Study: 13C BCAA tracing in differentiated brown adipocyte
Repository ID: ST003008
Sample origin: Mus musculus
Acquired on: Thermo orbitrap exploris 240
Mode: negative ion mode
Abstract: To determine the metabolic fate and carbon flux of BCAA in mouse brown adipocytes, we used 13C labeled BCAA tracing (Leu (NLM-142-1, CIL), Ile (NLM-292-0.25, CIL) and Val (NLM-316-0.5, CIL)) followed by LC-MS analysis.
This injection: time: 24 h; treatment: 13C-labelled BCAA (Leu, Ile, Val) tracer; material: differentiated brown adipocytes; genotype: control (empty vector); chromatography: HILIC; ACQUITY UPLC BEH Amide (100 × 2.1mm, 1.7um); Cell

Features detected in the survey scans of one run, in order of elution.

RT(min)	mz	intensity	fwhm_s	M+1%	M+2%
1.48	265.9121	1.2e5	12	-	-
1.48	414.9064	8.9e4	21	-	-
1.48	407.8864	8.0e4	5	-	-
1.50	292.9312	4.3e5	37	-	-
1.50	225.9639	3.2e5	46	-	-
1.50	310.9911	2.9e5	9	-	-
1.50	377.9084	2.0e5	22	-	-
1.50	393.8823	1.6e5	36	-	-
1.50	80.9652	1.6e5	19	-	-
1.50	404.8948	9.8e4	6	-	-
1.50	247.9137	9.5e4	17	-	-
1.50	188.9313	8.1e4	10	-	-
1.51	151.0071	8.4e5	16	-	-
1.51	179.9891	7.2e5	69	-	-
1.51	308.9942	4.8e5	10	-	-
1.51	487.0480	2.2e5	22	-	-
1.51	179.0351	1.9e5	25	-	-
1.51	270.9368	1.2e5	18	-	-
1.51	121.9996	1.2e5	22	-	-
1.51	247.9177	1.1e5	19	-	-
1.51	75.0637	9.4e4	24	-	-
1.51	266.0219	9.0e4	31	-	-
1.51	339.0040	7.9e4	7	-	-
1.53	268.9409	8.6e5	25	-	-
1.53	401.8955	4.9e5	21	-	-
1.53	119.0351	3.7e5	38	-	-
1.53	209.0669	2.1e5	13	-	-
1.53	125.0356	8.0e4	14	-	-
1.53	413.9795	8.0e4	17	-	-
1.53	312.9884	8.0e4	7	-	-
1.53	454.8701	7.9e4	5	-	-
1.54	190.9545	1.0e6	13	-	-
1.54	336.9138	3.8e5	23	-	-
1.54	426.0607	1.7e5	24	-	-
1.54	328.9782	1.4e5	21	-	-
1.54	222.9010	1.2e5	10	-	-
1.54	357.1552	9.9e4	15	-	-
1.54	120.0687	9.8e4	28	-	-
1.54	474.9673	8.3e4	13	-	-
1.54	439.0569	8.0e4	7	-	-
1.56	223.9272	3.6e5	33	-	-
1.56	326.9812	2.4e5	26	-	-
1.56	286.9515	1.8e5	24	-	-
1.56	115.0432	1.7e5	8	-	-
1.56	349.9684	1.6e5	26	-	-
1.56	182.0131	1.3e5	10	-	-
1.56	120.0761	1.0e5	10	-	-
1.56	244.0246	1.0e5	14	-	-
1.56	149.0456	1.0e5	10	-	-
1.57	285.1822	5.9e5	19	-	-
1.57	79.9573	5.5e5	9	-	-
1.57	420.8604	3.1e5	21	23	-
1.57	284.9149	2.3e5	17	-	-
1.57	84.0091	2.1e5	4	-	-
1.57	115.0371	1.8e5	13	-	-
1.57	180.9344	1.6e5	6	-	-
1.57	244.8975	1.5e5	28	-	-
1.57	291.9776	1.0e5	15	-	-
1.57	352.8872	9.1e4	7	-	-
1.57	154.0371	8.8e4	14	-	-
1.59	417.1166	5.4e5	15	32	22
1.59	334.9170	5.1e5	22	-	-
1.59	381.9106	3.7e5	17	-	-
1.59	261.1377	3.6e5	15	-	-
1.59	343.0068	3.1e5	10	-	-
1.59	353.9180	1.9e5	26	-	-
1.59	616.8280	1.8e5	10	-	-
1.59	211.0725	1.8e5	10	-	-
1.59	438.8960	1.4e5	28	-	-
1.59	289.1019	1.4e5	24	-	-
1.59	632.8025	1.3e5	6	-	-
1.59	154.9906	1.2e5	10	-	-
1.59	149.9593	1.1e5	20	-	-
1.60	274.9490	2.1e5	16	-	-
1.60	188.9654	1.8e5	14	-	-
1.60	120.0641	1.3e5	13	-	-
1.60	545.9357	1.1e5	18	-	-
1.60	190.9306	8.2e4	6	-	-
1.62	111.0201	1.1e6	3	-	-
1.62	188.9421	2.5e5	16	-	-
1.62	350.8900	1.6e5	25	-	-
1.62	193.0256	1.6e5	31	-	-
1.62	296.9756	1.4e5	17	-	-
1.62	151.0514	1.4e5	11	-	-
1.62	117.0469	1.3e5	30	-	-
1.62	99.0088	1.3e5	20	-	-
1.62	333.8852	7.9e4	9	-	-
1.63	190.9440	8.1e5	17	-	-
1.63	288.1567	6.8e5	19	-	-
1.63	341.0097	4.6e5	11	16	-
1.63	202.0689	4.1e5	16	-	-
1.63	316.9623	1.9e5	6	-	-
1.63	124.9841	1.5e5	21	-	-
1.63	338.9097	1.1e5	27	-	-
1.63	320.0741	9.5e4	15	-	-
1.63	327.0047	9.4e4	20	-	-
1.63	201.0072	9.1e4	8	-	-
1.63	310.0160	9.0e4	9	-	-
1.63	401.9389	8.9e4	7	-	-
1.63	118.9926	8.4e4	10	-	-
1.64	415.1196	8.6e5	15	24	-
1.64	190.9431	8.6e5	19	-	-
1.64	321.9895	4.2e5	10	-	-
1.64	255.9746	3.9e5	8	-	-
1.64	368.0120	2.8e5	10	-	-
1.64	382.9374	2.1e5	4	-	-
1.64	188.9401	2.1e5	15	-	-
1.64	346.2246	1.6e5	15	-	-
1.64	384.9344	1.3e5	7	-	-
1.64	460.8481	1.1e5	18	-	-
1.64	365.9966	8.4e4	10	-	-
1.66	382.9044	1.1e6	17	18	29
1.66	190.9546	1.1e6	9	-	-
1.66	203.0742	8.5e5	12	-	-
1.66	300.9791	3.5e5	8	-	-
1.66	323.9866	3.0e5	9	-	-
1.66	302.9761	2.3e5	8	-	-
1.66	190.9369	1.5e5	8	-	-
1.66	419.8666	1.1e5	25	-	-
1.66	407.8866	9.2e4	8	-	-
1.66	354.9238	8.2e4	18	-	-
1.66	358.9581	7.6e4	9	-	-
1.67	366.0149	3.5e5	13	-	-
1.67	325.0069	2.6e5	6	-	-
1.67	294.9784	2.0e5	13	-	-
1.67	112.0234	1.9e5	10	-	-
1.67	322.9611	1.5e5	10	-	-
1.67	263.1347	1.5e5	16	-	-
1.67	296.9941	1.4e5	21	-	-
1.67	225.0367	1.4e5	8	-	-
1.67	612.8336	1.3e5	10	-	-
1.67	289.1602	1.1e5	12	-	-
1.67	331.8881	1.0e5	11	-	-
1.67	83.0251	9.2e4	14	-	-
1.69	405.8897	3.5e5	17	-	-
1.69	351.9992	2.9e5	9	27	74
1.69	614.8305	2.2e5	17	-	-
1.69	422.8577	1.3e5	18	-	-
1.69	188.9757	1.3e5	4	-	-
1.69	322.9927	1.2e5	7	-	-
1.69	630.8049	1.2e5	16	-	-
1.69	134.8947	9.6e4	12	-	-
1.69	188.9724	9.4e4	6	-	-
1.69	618.8244	8.9e4	17	-	-
1.70	323.0098	3.7e5	7	-	-
1.70	120.0620	1.4e5	8	-	-
1.70	256.1016	7.8e4	6	-	-
1.70	489.8645	7.4e4	4	-	-
1.72	188.9583	9.4e5	5	-	-
1.72	188.9598	5.7e5	3	-	-
1.72	120.0610	2.3e5	7	-	-
1.72	186.0774	1.6e5	45	-	-
1.72	221.0666	1.5e5	9	-	-
1.72	167.9973	1.5e5	8	-	-
1.72	202.0281	1.3e5	21	-	-
1.72	447.0369	1.1e5	10	-	-
1.72	310.9417	1.1e5	13	-	-
1.72	194.0749	9.4e4	5	-	-
1.72	417.8702	8.3e4	10	-	-
1.72	157.0143	7.6e4	13	-	-
1.73	190.9567	7.2e5	9	-	-
1.73	356.0097	2.1e5	6	-	-
1.73	202.0935	1.9e5	10	-	-
1.73	180.9345	1.6e5	19	-	-
1.73	190.9616	1.3e5	4	-	-
1.73	198.0173	1.2e5	11	-	-
1.73	379.9943	1.1e5	11	-	-
1.73	381.0147	8.1e4	5	-	-
1.75	87.0087	8.9e5	16	-	-
1.75	202.0605	2.7e5	11	-	-
1.75	286.9289	2.5e5	10	-	-
1.75	137.9867	2.1e5	11	-	-
1.75	486.0412	1.4e5	6	-	-
1.75	169.0273	1.2e5	8	-	-
1.75	488.0384	1.2e5	5	-	-
1.75	358.0066	1.1e5	5	-	-
1.75	324.9583	1.0e5	9	-	-
1.75	178.0510	9.2e4	5	-	-
1.75	254.0519	9.2e4	8	-	-
1.75	95.0251	9.0e4	17	-	-
1.75	159.0299	8.8e4	41	-	-
1.76	193.0719	6.7e5	9	-	-
1.76	288.9260	1.6e5	6	-	-
1.76	211.0363	1.4e5	17	-	-
1.76	352.9573	1.2e5	6	-	-
1.76	123.0121	8.7e4	5	-	-
1.76	203.0546	8.4e4	8	-	-
1.78	113.9914	3.4e5	13	-	-
1.78	122.9734	3.3e5	5	-	-
1.78	122.9792	2.7e5	3	-	-
1.78	179.0562	2.6e5	37	-	-
1.79	257.0781	1.3e5	8	-	-
1.79	125.0608	1.0e5	11	-	-
1.83	89.0244	1.2e6	6	-	-
1.83	167.0543	4.5e5	21	-	-
1.83	278.1247	1.7e5	12	-	-
1.83	306.1561	1.4e5	12	-	-
1.83	248.0542	1.1e5	11	-	-
1.83	173.0616	8.6e4	8	-	-
1.84	116.9286	6.0e5	10	-	-
1.84	87.0451	2.3e5	11	-	-
1.84	138.0561	9.7e4	19	-	-
1.86	431.0418	2.3e5	11	22	70
1.86	149.0608	1.0e5	13	-	-
1.87	204.9787	1.5e5	12	-	-
1.88	142.0203	1.5e5	18	-	-
1.90	109.0408	1.3e5	24	-	-
1.91	217.0030	2.5e5	18	-	-
1.93	365.0657	8.2e5	9	15	5
1.93	362.1468	1.0e5	9	-	-
1.93	247.0589	8.9e4	9	-	-
1.94	179.0350	7.5e5	3	-	-
1.94	134.0472	3.0e5	11	-	-
1.94	359.0776	2.1e5	16	-	-
1.94	331.1150	8.4e4	7	-	-
1.94	99.0087	7.8e4	9	-	-
1.95	143.9915	4.0e5	12	-	-
1.95	270.0832	3.7e5	7	-	-
1.95	407.1459	7.9e4	6	-	-
1.97	243.0642	9.3e5	6	8	34
1.97	164.0214	6.2e5	103	-	-
1.97	332.0593	4.8e5	6	14	34
1.97	156.9908	3.8e5	47	-	-
1.97	169.0274	2.8e5	5	-	-
1.97	116.9726	2.6e5	8	-	-
1.97	257.0799	2.0e5	6	-	-
1.97	213.0535	1.4e5	4	-	-
1.97	171.0244	1.0e5	4	-	-
1.97	284.0989	7.8e4	4	-	-
1.98	183.1027	7.9e5	4	-	-
1.98	177.0769	6.0e5	9	-	-
1.98	171.1027	3.8e5	20	-	-
1.98	309.1194	2.7e5	9	-	-
1.98	353.1100	2.1e5	6	-	-
1.98	251.1138	1.2e5	6	-	-
1.98	184.0382	1.2e5	7	-	-
1.98	195.0141	1.1e5	8	-	-
1.98	311.9019	9.2e4	7	-	-
1.98	226.0125	8.9e4	5	-	-
1.98	389.0909	8.3e4	6	-	-
1.98	285.0750	7.6e4	5	-	-
1.99	196.9944	9.5e5	15	-	-
1.99	323.0864	7.2e5	7	12	-
1.99	270.9949	6.7e5	3	-	-
1.99	379.0268	5.2e5	5	-	-
1.99	319.0606	5.1e5	4	-	-
1.99	228.9842	4.4e5	15	-	-
1.99	310.9023	4.1e5	22	-	-
1.99	233.9244	3.7e5	20	-	-
1.99	483.1735	3.7e5	4	-	-
1.99	405.0890	3.7e5	5	16	-
1.99	374.8943	3.4e5	17	23	-
1.99	379.0811	2.7e5	4	-	-
1.99	211.9731	2.4e5	8	-	-
1.99	421.1251	2.3e5	7	-	-
1.99	199.1340	2.3e5	4	-	-
1.99	383.1070	2.3e5	8	-	-
1.99	339.0596	2.1e5	5	-	-
1.99	223.0202	2.1e5	47	-	-
1.99	234.9216	2.0e5	20	-	-
1.99	202.1440	1.9e5	5	-	-
1.99	431.3167	1.9e5	6	-	-
1.99	292.8917	1.8e5	21	-	-
1.99	397.0375	1.6e5	5	-	-
1.99	202.0668	1.5e5	6	-	-
1.99	212.9706	1.5e5	9	-	-
1.99	374.9486	1.5e5	16	-	-
1.99	237.0982	1.4e5	9	-	-
1.99	434.0263	1.4e5	3	-	-
1.99	155.9470	1.3e5	16	-	-
1.99	201.1133	1.3e5	21	-	-
1.99	233.9788	1.3e5	16	-	-
1.99	213.1498	1.2e5	9	-	-
1.99	338.9637	1.1e5	7	-	-
1.99	293.9456	1.1e5	21	-	-
1.99	339.0876	1.0e5	5	-	-
1.99	333.2074	1.0e5	3	-	-
1.99	327.0214	9.9e4	9	-	-
1.99	421.0631	9.9e4	7	-	-
1.99	249.0982	9.5e4	8	-	-
1.99	99.0452	9.1e4	8	-	-
1.99	169.0871	8.8e4	21	-	-
1.99	295.1036	7.9e4	6	-	-
1.99	325.1144	7.6e4	10	-	-
2.01	173.9575	8.1e5	16	16	-
2.01	154.9906	8.0e5	16	13	39
2.01	296.0825	7.1e5	7	14	-
2.01	175.0183	7.1e5	27	-	-
2.01	134.0473	6.9e5	9	-	-
2.01	174.9548	5.4e5	15	-	-
2.01	193.0174	4.5e5	3	-	-
2.01	202.0706	4.2e5	11	-	-
2.01	284.0891	3.5e5	6	-	-
2.01	159.0663	2.6e5	7	-	-
2.01	330.9020	2.4e5	16	-	-
2.01	255.9608	2.2e5	15	-	-
2.01	151.0560	2.1e5	14	-	-
2.01	187.1341	2.0e5	9	-	-
2.01	213.0882	2.0e5	7	-	-
2.01	242.0804	1.8e5	6	-	-
2.01	150.0232	1.8e5	17	-	-
2.01	314.9825	1.7e5	15	-	-
2.01	315.9274	1.6e5	18	-	-
2.01	144.0303	1.5e5	20	-	-
2.01	434.8612	1.5e5	9	-	-
2.01	151.0675	1.5e5	20	-	-
2.01	117.9287	1.4e5	13	-	-
2.01	129.0307	1.4e5	15	-	-
2.01	122.9805	1.3e5	6	-	-
2.01	343.0964	1.3e5	5	-	-
2.01	302.1017	1.2e5	6	-	-
2.01	262.0935	1.2e5	8	-	-
2.01	207.0817	1.2e5	7	-	-
2.01	187.0977	1.2e5	16	-	-
2.01	149.0245	1.1e5	20	-	-
2.01	191.0926	1.0e5	13	-	-
2.01	222.1137	9.3e4	32	-	-
2.01	238.0392	8.6e4	6	-	-
2.01	269.2488	7.8e4	24	-	-
2.01	305.1720	7.6e4	16	-	-
2.02	202.0837	8.8e5	28	-	-
2.02	202.0723	8.3e5	6	-	-
2.02	221.0667	8.1e5	11	-	-
2.02	164.0353	7.0e5	14	10	-
2.02	165.0669	6.6e5	15	-	-
2.02	153.9816	6.0e5	6	-	-
2.02	276.0297	6.0e5	37	15	-
2.02	163.0183	5.6e5	8	-	-
2.02	287.0446	5.2e5	4	-	-
2.02	148.0405	5.0e5	14	-	-
2.02	202.0869	4.4e5	28	-	-
2.02	113.9914	2.9e5	10	-	-
2.02	178.0509	2.7e5	6	-	-
2.02	78.9189	2.5e5	6	-	-
2.02	80.9168	2.4e5	10	-	-
2.02	85.0295	2.1e5	27	-	-
2.02	199.9782	2.0e5	12	-	-
2.02	275.0861	2.0e5	16	-	-
2.02	223.0824	1.7e5	6	-	-
2.02	182.0459	1.6e5	8	-	-
2.02	162.0772	1.6e5	13	-	-
2.02	299.0444	1.5e5	6	-	-
2.02	150.0562	1.5e5	13	-	-
2.02	213.0154	1.4e5	34	-	-
2.02	112.9993	1.3e5	17	-	-
2.02	245.1396	1.2e5	9	-	-
2.02	223.0282	1.2e5	12	-	-
2.02	175.0248	1.1e5	20	-	-
2.02	157.0506	1.1e5	9	-	-
2.02	194.0535	9.9e4	10	-	-
2.02	207.1028	9.1e4	5	-	-
2.02	168.9995	8.8e4	9	-	-
2.02	288.0921	8.5e4	4	-	-
2.02	136.0074	7.9e4	6	-	-
2.02	145.0143	7.9e4	20	-	-
2.04	127.0168	1.1e6	20	-	-
2.04	242.1763	8.9e5	8	22	-
2.04	293.1761	6.8e5	16	-	-
2.04	311.1689	4.6e5	8	17	-
2.04	325.1846	4.3e5	8	23	16
2.04	203.0866	3.4e5	25	-	-
2.04	163.0400	2.3e5	8	-	-
2.04	297.1532	2.2e5	8	-	-
2.04	117.0365	2.2e5	12	-	-
2.04	193.0256	1.9e5	18	-	-
2.04	235.1818	1.7e5	16	-	-
2.04	202.0681	1.7e5	21	-	-
2.04	167.0350	1.7e5	23	-	-
2.04	339.1995	1.3e5	9	-	-
2.04	330.9564	1.0e5	15	-	-
2.04	265.0931	8.6e4	6	-	-
2.04	249.1133	7.6e4	5	-	-
2.05	79.9573	4.3e5	27	-	-
2.05	151.0652	3.9e5	22	17	16
2.05	288.9512	3.6e5	14	-	-
2.05	281.2488	2.3e5	16	31	-
2.05	230.0241	1.8e5	17	-	-
2.05	267.0544	1.4e5	12	-	-
2.05	152.0102	1.4e5	13	-	-
2.05	209.0837	1.2e5	12	-	-
2.05	153.0037	1.2e5	10	-	-
2.05	156.9986	1.2e5	20	-	-
2.05	430.8610	1.2e5	13	-	-
2.05	136.9913	1.1e5	32	-	-
2.05	434.2659	1.1e5	7	-	-
2.05	227.1654	1.1e5	18	-	-
2.05	334.9025	1.1e5	6	-	-
2.05	151.0518	9.2e4	19	-	-
2.05	222.0983	9.1e4	11	-	-
2.05	133.9960	9.0e4	10	-	-
2.05	97.0295	8.7e4	7	-	-
2.05	332.9053	8.3e4	6	-	-
2.07	168.0666	6.4e5	15	15	-
2.07	281.1244	5.4e5	12	18	-
2.07	285.0106	4.5e5	13	-	-
2.07	151.0578	4.5e5	21	-	-
2.07	270.9351	2.2e5	15	-	-
2.07	121.9918	2.0e5	16	-	-
2.07	152.0064	1.9e5	12	-	-
2.07	175.0432	1.7e5	11	-	-
